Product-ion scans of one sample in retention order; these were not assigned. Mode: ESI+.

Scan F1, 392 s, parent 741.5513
[109.098] 23
[137.102] 27
[143.084] 21
[147.078] 23
[149.130] 25
[163.115] 25
[181.123] 33
[185.136] 43
[237.106] 26
[246.124] 27
[267.203] 22
[273.200] 23
[281.202] 23
[296.073] 27
[320.271] 22
[332.227] 22
[361.315] 25
[363.214] 34
[393.667] 24
[422.719] 22
[498.249] 61
[513.251] 22
[514.224] 22
[514.426] 22
[555.732] 22
[575.326] 28
[615.480] 22
[651.491] 24
[669.504] 36
[670.498] 31
[688.514] 52
[723.550] 42
[724.542] 36
[737.506] 26
[738.499] 26
[741.546] 100

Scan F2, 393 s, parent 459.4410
[109.106] 19
[121.065] 15
[125.056] 15
[142.998] 17
[147.037] 17
[160.104] 15
[169.159] 19
[207.208] 14
[234.198] 18
[236.188] 15
[239.161] 15
[263.177] 20
[287.974] 14
[295.168] 20
[306.223] 16
[323.211] 14
[330.224] 100
[330.285] 19
[330.730] 42
[331.221] 39
[336.350] 15
[337.159] 26
[337.230] 14
[339.237] 18
[339.724] 16
[368.236] 15
[379.390] 15
[387.405] 17
[388.400] 15
[389.315] 14
[405.406] 23
[428.176] 18
[431.100] 16
[433.214] 15
[434.254] 14
[450.923] 16

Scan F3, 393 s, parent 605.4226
[65.084] 7
[129.113] 9
[162.034] 8
[200.063] 10
[243.114] 9
[247.143] 8
[257.235] 7
[291.766] 8
[295.187] 9
[298.248] 8
[300.107] 8
[303.187] 10
[305.722] 11
[306.258] 12
[306.857] 9
[331.225] 11
[358.306] 7
[371.670] 7
[377.321] 10
[415.203] 9
[438.270] 11
[470.997] 8
[496.858] 9
[511.268] 9
[523.255] 9
[532.152] 7
[537.344] 8
[576.396] 8
[578.366] 7
[587.418] 13
[593.571] 7
[594.726] 9
[602.253] 8
[602.439] 7
[603.418] 18
[605.418] 100

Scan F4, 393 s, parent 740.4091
[133.099] 11
[135.127] 12
[152.154] 9
[225.161] 9
[266.156] 9
[286.110] 31
[294.069] 9
[331.219] 12
[331.719] 9
[338.294] 11
[350.110] 9
[364.226] 10
[381.180] 9
[383.279] 9
[399.191] 31
[427.360] 9
[431.064] 11
[431.240] 9
[475.274] 10
[498.255] 60
[499.261] 33
[500.268] 16
[512.270] 9
[514.226] 12
[529.337] 9
[592.353] 11
[593.355] 12
[619.871] 10
[620.347] 14
[638.568] 10
[648.859] 12
[651.463] 9
[701.175] 9
[705.534] 12
[737.500] 15
[740.406] 100

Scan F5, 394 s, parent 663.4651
[102.992] 3
[195.125] 4
[247.059] 4
[295.693] 5
[331.179] 4
[331.220] 20
[332.240] 5
[335.212] 3
[349.370] 4
[353.233] 6
[354.223] 3
[355.227] 16
[371.676] 4
[400.158] 3
[409.678] 3
[431.346] 4
[441.418] 3
[455.155] 5
[459.471] 3
[461.235] 4
[465.438] 3
[471.257] 4
[509.866] 5
[521.727] 3
[535.307] 5
[581.876] 4
[605.286] 4
[615.267] 4
[622.369] 4
[629.416] 5
[645.445] 5
[651.519] 4
[660.517] 4
[661.330] 4
[661.459] 3
[663.465] 100

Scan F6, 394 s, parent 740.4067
[136.073] 10
[140.070] 8
[154.070] 7
[163.107] 8
[166.049] 8
[171.116] 11
[191.139] 8
[211.025] 8
[218.116] 10
[235.128] 8
[243.220] 8
[286.101] 18
[287.141] 9
[350.208] 13
[359.196] 9
[372.174] 8
[377.260] 9
[381.184] 19
[382.269] 20
[399.190] 38
[433.032] 9
[452.256] 8
[471.680] 9
[485.303] 8
[485.439] 8
[495.564] 8
[498.257] 67
[499.255] 12
[512.273] 15
[514.234] 10
[592.362] 12
[593.352] 10
[594.298] 10
[597.063] 9
[738.348] 10
[740.405] 100

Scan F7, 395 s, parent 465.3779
[105.909] 8
[127.149] 8
[131.072] 13
[133.084] 15
[173.077] 8
[177.110] 13
[179.021] 9
[183.108] 8
[188.070] 10
[195.120] 9
[201.157] 9
[221.130] 8
[227.248] 8
[233.115] 10
[243.120] 9
[269.103] 9
[271.245] 8
[284.183] 16
[314.834] 8
[315.277] 10
[325.898] 10
[330.220] 21
[330.230] 13
[331.207] 8
[355.224] 8
[357.139] 8
[364.284] 8
[393.286] 8
[399.302] 8
[401.158] 8
[401.960] 11
[402.175] 8
[403.260] 8
[447.700] 8
[463.300] 100
[465.374] 20

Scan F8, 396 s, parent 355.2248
[120.062] 3
[134.051] 5
[139.077] 3
[149.103] 3
[164.935] 3
[165.052] 3
[172.120] 3
[173.129] 4
[180.112] 3
[188.056] 3
[195.090] 3
[203.180] 3
[210.121] 3
[223.126] 3
[233.075] 3
[251.127] 23
[254.875] 3
[258.946] 3
[262.133] 4
[265.137] 3
[265.287] 3
[269.227] 3
[270.149] 3
[276.735] 4
[284.167] 3
[288.921] 6
[301.958] 3
[313.151] 3
[317.199] 3
[323.714] 3
[332.216] 4
[333.232] 4
[337.655] 3
[337.790] 3
[353.227] 13
[355.224] 100

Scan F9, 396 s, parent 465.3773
[120.986] 9
[133.085] 9
[134.086] 8
[135.053] 8
[141.165] 8
[177.064] 9
[194.081] 8
[200.021] 9
[215.092] 11
[237.119] 11
[254.104] 9
[283.176] 20
[284.189] 10
[307.168] 9
[314.841] 9
[325.273] 9
[330.727] 9
[331.212] 8
[337.173] 15
[345.242] 9
[357.256] 8
[364.289] 12
[367.169] 8
[392.277] 17
[397.249] 9
[399.199] 10
[423.969] 10
[424.986] 9
[427.352] 12
[432.656] 9
[435.775] 9
[448.231] 9
[462.283] 9
[463.221] 9
[463.303] 100
[465.378] 43

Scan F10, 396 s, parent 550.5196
[109.116] 49
[133.087] 99
[147.117] 49
[156.070] 64
[163.029] 60
[177.113] 70
[199.093] 52
[206.090] 71
[226.948] 51
[227.243] 65
[228.173] 65
[232.098] 73
[237.125] 66
[249.018] 64
[259.121] 52
[264.273] 100
[267.291] 51
[300.155] 51
[315.169] 55
[328.216] 53
[328.277] 60
[351.182] 52
[356.252] 52
[397.265] 64
[404.830] 71
[471.345] 73
[472.078] 57
[483.201] 51
[503.402] 57
[503.853] 68
[504.333] 53
[526.996] 61
[528.504] 74
[530.295] 56
[540.755] 57
[548.931] 70

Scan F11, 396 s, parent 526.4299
[120.075] 31
[131.070] 29
[177.106] 36
[205.148] 35
[208.975] 32
[221.145] 38
[227.233] 28
[237.094] 30
[260.078] 28
[267.122] 37
[271.253] 32
[293.039] 30
[314.848] 29
[325.001] 40
[331.227] 49
[339.115] 29
[363.699] 40
[370.709] 36
[371.683] 95
[372.190] 37
[403.701] 30
[405.816] 35
[413.259] 39
[416.153] 32
[417.701] 30
[421.346] 29
[451.190] 36
[486.128] 29
[497.258] 35
[507.657] 29
[509.237] 30
[509.407] 100
[510.404] 54
[511.431] 31
[523.256] 29
[524.302] 38

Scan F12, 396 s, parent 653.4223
[53.917] 10
[160.036] 9
[170.084] 11
[209.136] 13
[243.154] 9
[263.113] 9
[319.233] 10
[321.212] 9
[330.228] 10
[331.222] 24
[336.215] 10
[343.170] 8
[347.222] 17
[348.287] 10
[355.222] 21
[357.230] 11
[364.873] 9
[371.688] 11
[372.708] 10
[378.688] 12
[380.161] 12
[385.215] 9
[477.247] 14
[494.842] 9
[499.248] 9
[525.343] 9
[528.148] 9
[561.281] 10
[572.099] 11
[574.239] 9
[580.302] 9
[614.389] 9
[649.469] 15
[650.905] 12
[651.270] 26
[653.423] 100

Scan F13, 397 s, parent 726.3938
[166.051] 1
[218.121] 1
[233.124] 1
[246.113] 1
[253.155] 1
[279.129] 1
[286.105] 5
[287.109] 1
[331.226] 1
[350.203] 3
[359.189] 1
[375.260] 1
[378.209] 1
[381.177] 2
[382.271] 1
[398.208] 1
[399.186] 6
[400.193] 3
[401.212] 1
[453.250] 1
[480.235] 1
[498.257] 18
[499.262] 7
[500.261] 1
[518.749] 1
[534.175] 1
[578.335] 3
[579.337] 1
[606.341] 1
[645.074] 1
[647.107] 1
[663.149] 1
[688.538] 1
[691.942] 1
[724.471] 1
[726.395] 100

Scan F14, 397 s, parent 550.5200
[133.085] 58
[171.064] 57
[177.109] 51
[214.912] 47
[215.084] 48
[221.143] 49
[226.945] 46
[227.122] 49
[240.021] 54
[263.779] 47
[264.273] 46
[264.759] 52
[265.267] 53
[277.086] 52
[286.265] 51
[287.232] 51
[291.237] 53
[299.139] 51
[315.284] 69
[321.940] 52
[354.099] 57
[371.226] 46
[378.684] 49
[379.184] 52
[392.681] 52
[397.261] 48
[410.117] 48
[419.196] 49
[427.097] 51
[476.139] 61
[503.321] 100
[535.224] 49
[535.726] 57
[547.360] 81
[547.463] 48
[548.360] 49

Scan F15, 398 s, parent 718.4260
[133.087] 9
[138.093] 8
[190.120] 8
[198.111] 8
[212.949] 8
[218.117] 78
[219.118] 16
[219.139] 8
[246.111] 38
[252.125] 9
[276.014] 8
[310.123] 10
[314.124] 8
[328.014] 8
[359.197] 100
[360.199] 40
[361.196] 8
[361.285] 9
[363.206] 9
[369.208] 8
[401.210] 8
[405.279] 8
[442.766] 9
[473.322] 15
[475.340] 10
[486.255] 9
[502.857] 9
[527.434] 9
[577.181] 10
[587.338] 8
[589.337] 8
[627.283] 9
[653.411] 8
[675.843] 8
[716.453] 10
[718.429] 21

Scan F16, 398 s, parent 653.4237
[97.069] 9
[153.848] 8
[198.081] 10
[217.009] 10
[251.127] 9
[261.891] 8
[274.132] 9
[295.686] 10
[319.150] 9
[325.119] 8
[331.231] 15
[347.222] 9
[355.227] 14
[370.226] 8
[371.675] 12
[376.310] 9
[420.754] 8
[453.349] 11
[474.248] 8
[481.688] 11
[489.147] 9
[490.204] 8
[500.730] 9
[536.727] 8
[558.228] 10
[561.262] 8
[568.260] 9
[587.227] 9
[613.304] 10
[613.625] 11
[627.163] 8
[635.309] 10
[650.309] 9
[650.362] 9
[650.458] 9
[653.427] 100

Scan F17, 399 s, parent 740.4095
[142.089] 3
[183.116] 2
[218.133] 2
[228.065] 2
[233.128] 2
[246.106] 3
[286.105] 17
[287.111] 3
[331.191] 2
[350.202] 6
[352.207] 2
[359.196] 2
[361.230] 4
[369.193] 2
[381.177] 7
[382.181] 3
[399.189] 17
[400.191] 3
[410.206] 2
[415.163] 2
[425.191] 2
[475.701] 2
[494.285] 2
[498.124] 2
[498.257] 36
[499.261] 8
[499.323] 2
[512.268] 5
[514.271] 2
[592.356] 10
[593.355] 3
[594.360] 2
[667.235] 2
[737.451] 2
[738.497] 2
[740.409] 100

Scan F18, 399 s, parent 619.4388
[97.063] 4
[97.108] 5
[99.081] 4
[109.100] 8
[110.104] 4
[123.079] 4
[123.118] 10
[165.170] 4
[183.958] 5
[213.159] 4
[219.131] 4
[237.261] 4
[307.308] 4
[317.364] 4
[331.238] 4
[343.982] 4
[362.390] 4
[379.391] 6
[381.367] 4
[387.400] 8
[388.400] 5
[405.405] 22
[407.412] 5
[423.417] 15
[424.871] 4
[440.695] 4
[441.433] 17
[457.425] 4
[459.440] 58
[460.442] 25
[523.707] 4
[561.330] 4
[564.858] 4
[597.035] 5
[602.250] 4
[619.440] 100

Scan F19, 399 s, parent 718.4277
[111.962] 7
[218.119] 52
[219.126] 6
[220.113] 7
[246.113] 56
[247.116] 13
[266.150] 7
[274.158] 5
[293.070] 6
[294.332] 7
[307.762] 6
[356.283] 5
[359.197] 100
[360.200] 31
[361.204] 7
[363.202] 5
[365.238] 6
[373.215] 7
[382.275] 5
[383.217] 6
[384.294] 6
[389.202] 6
[432.254] 6
[450.260] 6
[473.315] 10
[490.209] 6
[542.293] 5
[587.840] 7
[600.488] 5
[601.273] 5
[609.299] 7
[650.256] 5
[672.392] 5
[679.185] 6
[704.416] 5
[718.422] 15

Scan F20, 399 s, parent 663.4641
[127.041] 7
[133.083] 5
[200.069] 6
[251.140] 6
[288.049] 6
[304.190] 5
[316.124] 7
[328.197] 8
[331.224] 18
[332.228] 8
[335.218] 7
[353.227] 10
[353.257] 5
[355.223] 13
[355.280] 6
[356.227] 5
[357.230] 5
[360.261] 5
[363.222] 5
[366.152] 6
[382.277] 5
[389.155] 5
[433.136] 5
[505.270] 5
[517.386] 6
[534.732] 5
[567.226] 6
[591.189] 5
[593.340] 6
[594.329] 6
[599.547] 7
[620.859] 5
[645.433] 5
[656.304] 5
[661.445] 5
[663.463] 100

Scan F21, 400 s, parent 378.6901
[111.119] 7
[141.004] 8
[152.103] 7
[153.130] 7
[157.174] 7
[195.122] 35
[196.050] 7
[196.123] 7
[221.115] 44
[231.062] 8
[239.799] 7
[252.166] 8
[258.111] 9
[260.175] 21
[261.181] 10
[261.215] 7
[267.124] 14
[285.128] 8
[301.174] 8
[303.117] 10
[306.705] 7
[307.192] 25
[308.195] 8
[309.230] 7
[318.280] 7
[327.132] 7
[329.215] 11
[331.217] 12
[331.261] 17
[332.707] 8
[347.220] 11
[356.662] 8
[363.233] 7
[363.290] 13
[376.259] 9
[378.690] 100

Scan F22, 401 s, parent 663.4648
[197.067] 4
[247.181] 4
[258.207] 5
[275.280] 4
[279.154] 4
[282.122] 4
[288.922] 4
[290.161] 4
[315.156] 4
[316.188] 4
[331.222] 7
[353.230] 9
[355.226] 12
[356.230] 5
[378.696] 4
[379.191] 4
[379.824] 5
[404.470] 4
[410.097] 4
[416.202] 4
[452.549] 5
[455.245] 4
[487.705] 6
[492.344] 5
[498.511] 5
[523.279] 4
[546.310] 4
[563.176] 4
[601.288] 4
[614.844] 4
[620.255] 5
[644.165] 6
[656.758] 5
[660.845] 4
[661.405] 8
[663.463] 100

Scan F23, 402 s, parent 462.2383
[97.100] 2
[124.006] 2
[133.088] 3
[161.068] 2
[164.879] 1
[171.059] 2
[177.112] 1
[199.099] 2
[206.991] 1
[214.061] 2
[239.168] 1
[242.978] 1
[248.177] 2
[249.125] 2
[254.155] 2
[265.106] 2
[275.287] 2
[283.171] 3
[293.214] 1
[318.138] 2
[325.205] 2
[330.217] 2
[331.222] 2
[338.708] 2
[346.145] 2
[346.241] 2
[355.704] 2
[361.244] 2
[377.759] 2
[409.408] 1
[415.273] 2
[417.169] 2
[420.321] 2
[430.308] 2
[443.340] 2
[462.239] 100

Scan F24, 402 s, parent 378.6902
[71.892] 9
[89.058] 9
[102.950] 10
[107.071] 9
[129.848] 9
[158.970] 11
[166.026] 9
[167.063] 9
[171.940] 9
[195.123] 33
[196.129] 11
[202.226] 9
[219.213] 10
[221.118] 18
[257.766] 9
[258.118] 13
[260.173] 9
[267.120] 10
[276.120] 9
[289.181] 16
[294.862] 9
[301.178] 16
[307.231] 10
[316.163] 10
[320.080] 10
[329.203] 16
[330.709] 11
[331.222] 52
[347.225] 13
[349.854] 9
[358.077] 12
[361.323] 9
[363.280] 9
[376.243] 17
[377.160] 12
[378.690] 100

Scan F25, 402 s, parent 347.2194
[107.113] 7
[108.054] 8
[131.091] 6
[146.064] 6
[156.023] 6
[160.992] 5
[165.083] 6
[167.002] 5
[179.000] 8
[183.055] 5
[194.095] 8
[198.140] 6
[205.122] 9
[208.150] 6
[213.121] 5
[219.137] 27
[221.114] 8
[222.114] 10
[258.917] 6
[259.000] 6
[260.176] 100
[261.178] 24
[267.086] 6
[270.316] 6
[277.178] 8
[279.723] 6
[292.168] 8
[298.245] 7
[299.742] 7
[304.193] 8
[315.208] 6
[322.748] 5
[336.179] 8
[345.199] 12
[345.225] 11
[347.219] 25

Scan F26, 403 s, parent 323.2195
[61.891] 4
[109.064] 4
[121.062] 16
[123.039] 4
[123.112] 4
[124.050] 5
[128.934] 4
[132.118] 5
[139.038] 4
[141.179] 4
[166.090] 4
[179.105] 11
[208.145] 22
[212.134] 4
[216.127] 4
[223.132] 9
[237.145] 6
[239.099] 4
[246.946] 4
[249.146] 100
[249.187] 4
[249.898] 4
[250.150] 29
[263.165] 6
[264.199] 4
[268.174] 4
[275.188] 4
[276.200] 4
[278.219] 5
[280.182] 5
[282.241] 5
[305.148] 5
[305.210] 10
[305.263] 4
[306.215] 6
[323.220] 89

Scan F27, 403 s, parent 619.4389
[56.026] 3
[95.888] 3
[97.097] 3
[98.101] 3
[111.115] 6
[151.154] 4
[154.933] 3
[158.970] 3
[165.171] 3
[249.147] 7
[263.268] 3
[270.314] 5
[272.099] 3
[323.218] 31
[335.210] 4
[342.164] 3
[347.222] 3
[369.202] 3
[381.186] 3
[381.365] 4
[387.400] 6
[387.452] 3
[405.407] 6
[406.415] 4
[411.460] 3
[423.417] 11
[424.424] 5
[441.297] 3
[441.428] 6
[456.856] 3
[459.440] 31
[459.514] 3
[460.442] 9
[475.488] 3
[617.412] 5
[619.437] 100

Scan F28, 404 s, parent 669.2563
[157.101] 9
[167.063] 15
[197.104] 9
[207.143] 7
[219.140] 12
[221.113] 18
[228.098] 11
[249.145] 11
[254.123] 13
[260.175] 54
[260.208] 8
[261.179] 11
[292.166] 9
[302.195] 9
[323.217] 28
[325.176] 62
[347.220] 100
[348.223] 16
[353.210] 16
[371.219] 60
[372.217] 17
[373.233] 7
[394.157] 7
[459.288] 10
[460.227] 9
[523.195] 17
[525.209] 8
[533.223] 8
[535.233] 18
[551.239] 8
[568.237] 37
[569.229] 13
[570.249] 10
[573.338] 8
[666.463] 9
[669.254] 65

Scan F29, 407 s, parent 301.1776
[72.974] 8
[95.088] 7
[109.029] 8
[119.087] 9
[134.105] 9
[135.117] 9
[136.119] 13
[137.096] 11
[139.115] 7
[147.116] 10
[153.167] 7
[155.106] 52
[157.064] 8
[159.106] 8
[171.101] 7
[171.122] 9
[173.115] 8
[183.143] 38
[187.133] 34
[201.149] 12
[204.112] 7
[212.923] 7
[215.167] 16
[227.152] 8
[234.829] 9
[251.200] 51
[252.202] 17
[265.216] 27
[283.224] 8
[289.148] 7
[294.715] 7
[299.094] 8
[299.118] 13
[299.168] 8
[299.191] 10
[301.177] 100

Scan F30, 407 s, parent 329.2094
[105.071] 10
[133.062] 6
[134.097] 7
[135.079] 6
[141.076] 8
[143.089] 6
[155.087] 9
[159.115] 11
[161.138] 6
[182.094] 10
[186.091] 6
[191.054] 6
[195.114] 6
[197.128] 7
[207.089] 7
[220.148] 10
[229.126] 7
[231.117] 6
[232.848] 6
[233.155] 6
[234.131] 6
[235.169] 10
[240.135] 6
[241.148] 6
[251.159] 6
[256.157] 7
[260.166] 7
[265.193] 6
[268.171] 7
[287.195] 6
[291.685] 7
[299.198] 13
[307.177] 6
[314.225] 9
[327.192] 12
[329.209] 100

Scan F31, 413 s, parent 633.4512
[109.104] 5
[198.984] 5
[207.037] 5
[214.087] 5
[257.181] 6
[260.174] 5
[268.702] 5
[269.114] 5
[269.957] 5
[283.028] 6
[284.138] 6
[305.107] 6
[305.209] 28
[306.208] 19
[311.239] 6
[327.183] 5
[329.207] 29
[329.681] 5
[330.213] 12
[331.214] 6
[333.215] 5
[347.218] 8
[347.695] 6
[348.288] 100
[349.290] 32
[353.212] 7
[353.696] 5
[354.247] 5
[372.298] 5
[463.187] 5
[468.777] 5
[480.532] 5
[505.311] 5
[587.464] 5
[630.478] 6
[633.456] 58

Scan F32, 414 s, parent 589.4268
[114.927] 4
[162.932] 5
[171.119] 7
[174.936] 5
[203.129] 5
[226.951] 4
[233.076] 5
[233.185] 4
[244.102] 5
[250.254] 4
[260.865] 5
[261.151] 5
[262.923] 4
[263.135] 5
[265.200] 5
[285.150] 5
[305.209] 32
[313.283] 5
[315.279] 5
[335.712] 5
[353.231] 6
[386.282] 5
[408.990] 5
[416.738] 5
[421.669] 5
[456.188] 4
[461.317] 4
[483.836] 5
[509.386] 4
[526.772] 6
[548.339] 5
[576.813] 5
[580.068] 4
[585.936] 5
[587.300] 5
[589.428] 100

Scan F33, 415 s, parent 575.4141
[105.069] 6
[131.086] 6
[203.138] 8
[222.012] 6
[226.951] 5
[229.127] 6
[236.069] 6
[239.143] 7
[247.128] 5
[269.074] 6
[270.309] 5
[271.318] 6
[282.281] 6
[285.148] 6
[305.215] 6
[306.209] 6
[315.190] 7
[321.094] 5
[336.149] 7
[353.216] 5
[371.897] 7
[386.250] 6
[397.895] 5
[401.154] 5
[408.019] 6
[414.348] 5
[417.343] 5
[421.893] 6
[425.736] 6
[477.338] 5
[528.836] 6
[553.665] 7
[572.246] 7
[573.313] 7
[573.443] 5
[575.415] 100

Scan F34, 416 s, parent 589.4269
[144.076] 5
[158.098] 4
[159.070] 4
[194.095] 5
[200.201] 5
[201.143] 5
[221.111] 5
[224.054] 4
[241.178] 4
[245.120] 4
[250.285] 4
[281.192] 5
[288.126] 4
[297.042] 4
[305.182] 4
[305.212] 11
[306.214] 8
[307.223] 4
[308.128] 6
[311.287] 4
[319.217] 5
[332.205] 4
[345.201] 6
[378.683] 4
[393.130] 5
[435.267] 4
[487.932] 5
[508.011] 5
[523.156] 4
[549.369] 4
[553.345] 5
[575.484] 7
[575.517] 4
[587.370] 6
[587.409] 4
[589.428] 100

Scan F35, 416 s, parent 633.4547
[81.887] 12
[109.082] 8
[176.974] 9
[194.128] 8
[209.133] 8
[213.132] 9
[223.108] 8
[233.033] 9
[267.099] 10
[283.121] 8
[290.876] 10
[305.210] 28
[310.185] 8
[312.268] 8
[319.825] 10
[321.176] 8
[322.261] 9
[322.383] 11
[323.226] 10
[326.171] 10
[329.209] 95
[330.210] 55
[330.251] 10
[347.223] 9
[348.288] 32
[349.176] 17
[349.239] 14
[349.286] 11
[446.147] 11
[472.208] 11
[520.304] 8
[561.339] 11
[592.500] 8
[606.746] 9
[631.326] 8
[633.453] 100

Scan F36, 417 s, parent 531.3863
[128.066] 4
[143.079] 4
[194.098] 4
[224.156] 4
[235.094] 4
[249.104] 4
[255.056] 4
[273.135] 5
[274.069] 4
[283.125] 4
[284.134] 4
[285.232] 5
[291.223] 5
[294.083] 4
[304.745] 4
[308.159] 4
[312.120] 4
[315.123] 4
[321.130] 4
[324.982] 4
[333.727] 4
[361.179] 4
[369.250] 4
[378.696] 6
[396.773] 4
[406.734] 4
[408.221] 4
[409.162] 4
[414.170] 4
[439.184] 5
[455.189] 4
[484.720] 5
[505.301] 4
[508.191] 5
[510.324] 5
[531.388] 100

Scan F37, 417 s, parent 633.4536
[70.024] 8
[109.103] 9
[119.078] 8
[131.088] 9
[151.071] 10
[155.082] 8
[184.090] 8
[197.896] 10
[206.084] 8
[242.925] 10
[261.154] 8
[268.056] 9
[286.307] 12
[289.111] 9
[305.210] 35
[306.212] 12
[307.046] 8
[307.221] 8
[323.216] 8
[329.209] 99
[330.216] 53
[331.222] 15
[348.289] 14
[354.204] 8
[356.170] 10
[361.194] 8
[371.207] 8
[431.150] 9
[471.209] 8
[493.329] 8
[515.392] 9
[532.350] 8
[552.340] 8
[594.076] 11
[630.872] 8
[633.452] 100

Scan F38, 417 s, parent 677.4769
[124.950] 4
[149.096] 4
[193.081] 4
[205.081] 7
[206.081] 4
[221.112] 5
[285.148] 8
[297.098] 4
[299.204] 5
[325.183] 8
[329.208] 100
[330.212] 15
[331.216] 6
[347.217] 7
[348.240] 6
[348.287] 7
[349.281] 5
[353.207] 18
[354.212] 5
[355.234] 7
[355.275] 5
[371.220] 12
[372.224] 5
[377.279] 6
[397.225] 4
[410.226] 4
[449.277] 6
[461.321] 4
[502.192] 5
[503.339] 4
[508.290] 4
[509.214] 4
[517.249] 5
[672.283] 4
[673.806] 5
[677.484] 48

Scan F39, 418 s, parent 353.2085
[135.116] 6
[156.087] 7
[159.111] 8
[165.157] 6
[177.122] 8
[193.081] 9
[197.126] 6
[202.138] 6
[219.145] 9
[228.137] 7
[249.150] 8
[261.798] 6
[263.180] 9
[271.292] 10
[271.328] 6
[277.178] 17
[281.182] 6
[292.900] 9
[293.708] 6
[301.184] 9
[306.150] 9
[311.119] 8
[311.193] 10
[312.753] 7
[322.183] 8
[330.220] 7
[330.720] 7
[331.292] 7
[331.741] 9
[332.198] 9
[333.225] 7
[334.273] 8
[337.164] 6
[351.194] 14
[351.242] 7
[353.209] 100

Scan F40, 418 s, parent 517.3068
[132.970] 5
[142.067] 5
[167.089] 5
[172.055] 5
[174.085] 4
[181.094] 6
[183.057] 5
[192.891] 4
[197.121] 4
[213.164] 5
[249.141] 10
[276.152] 6
[282.144] 5
[304.978] 5
[305.214] 5
[308.754] 4
[311.112] 4
[338.174] 6
[356.714] 5
[365.732] 4
[366.249] 4
[368.253] 4
[378.060] 4
[386.200] 5
[407.190] 6
[408.176] 5
[409.025] 6
[410.802] 4
[441.150] 4
[457.129] 5
[457.358] 5
[485.255] 4
[507.491] 6
[515.382] 4
[515.806] 4
[517.307] 100

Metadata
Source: Cyanobacteria
Acquired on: maXis
Preparation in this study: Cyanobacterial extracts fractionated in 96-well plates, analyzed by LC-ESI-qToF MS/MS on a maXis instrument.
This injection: method: LC-ESI-qToF MS/MS, maXis
Study: Cyanobacteria
